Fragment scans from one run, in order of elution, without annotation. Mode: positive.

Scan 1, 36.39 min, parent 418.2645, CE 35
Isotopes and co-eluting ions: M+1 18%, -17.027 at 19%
**>33%** 401.2053

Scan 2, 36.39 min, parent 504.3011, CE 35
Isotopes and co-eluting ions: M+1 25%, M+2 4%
**>33%** 297.0996

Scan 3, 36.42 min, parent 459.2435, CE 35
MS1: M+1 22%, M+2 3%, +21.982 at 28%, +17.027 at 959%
**>33%** 441.1531
**8-33%** 233.1898, 297.0650, 330.1463, 369.1562, 410.9531
**<8%** 184.0077, 245.2551, 333.0583, 385.0785, 385.7581, 400.3640, 405.3304, 416.1607, 430.9206, 432.2305, 436.1716, 446.8302

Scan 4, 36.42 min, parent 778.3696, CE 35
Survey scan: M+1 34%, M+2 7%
**>33%** 602.2800, 616.1956, 760.3261
**8-33%** 327.9752, 378.1331, 434.0898, 451.3248, 483.0066, 601.2839, 606.9260, 615.3727, 690.6136, 711.5444, 723.4050, 724.3487, 734.9575, 740.3155, 742.1950

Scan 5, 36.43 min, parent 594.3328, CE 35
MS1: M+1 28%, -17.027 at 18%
**>33%** 415.1736
**<8%** 327.1721

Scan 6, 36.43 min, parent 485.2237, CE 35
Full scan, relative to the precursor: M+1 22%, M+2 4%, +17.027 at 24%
**>33%** 320.7814, 322.3234, 323.2726, 396.9908, 467.3152
**8-33%** 147.1088, 222.0897, 257.2867, 284.2641, 286.6997, 303.0872, 305.1509, 309.2064, 339.0895, 352.3526, 353.1585, 441.3927, 468.1785

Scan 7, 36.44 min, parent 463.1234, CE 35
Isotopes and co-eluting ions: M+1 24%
**>33%** 301.0783

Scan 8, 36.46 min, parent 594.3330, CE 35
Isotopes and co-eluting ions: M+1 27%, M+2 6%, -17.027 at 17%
**>33%** 415.1834

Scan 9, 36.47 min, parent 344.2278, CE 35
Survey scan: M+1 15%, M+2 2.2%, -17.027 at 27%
**>33%** 327.2177

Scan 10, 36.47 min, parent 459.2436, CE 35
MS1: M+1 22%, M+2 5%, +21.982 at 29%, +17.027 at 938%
**>33%** 441.1322
**8-33%** 177.1774, 297.2103, 369.1965, 384.2472, 398.9815, 451.1728
**<8%** 293.1190, 308.9465, 312.1845, 327.2395, 330.2812, 343.1219, 371.7655, 399.9983, 415.1438, 436.8866, 442.3333

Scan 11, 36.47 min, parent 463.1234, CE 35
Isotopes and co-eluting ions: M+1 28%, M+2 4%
**>33%** 301.0270

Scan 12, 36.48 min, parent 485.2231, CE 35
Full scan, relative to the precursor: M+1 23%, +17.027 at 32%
**>33%** 302.9572, 308.9404, 321.0475, 335.1881, 338.9909, 467.2591
**8-33%** 237.1198, 305.2296, 308.3137, 322.1043, 323.2614, 367.0569, 397.1472, 411.0523, 423.1464, 430.8779, 449.7148, 458.2580

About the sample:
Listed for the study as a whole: Petroselinum crispum, blank sample
Acquired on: LTQ-FT (Thermo Fisher Scientific)
This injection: cultivar: Paramount; organism: Petroselinum crispum; treatment: greenhouse grown; tissue: shoot
Data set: LC-MS analysis of parsley
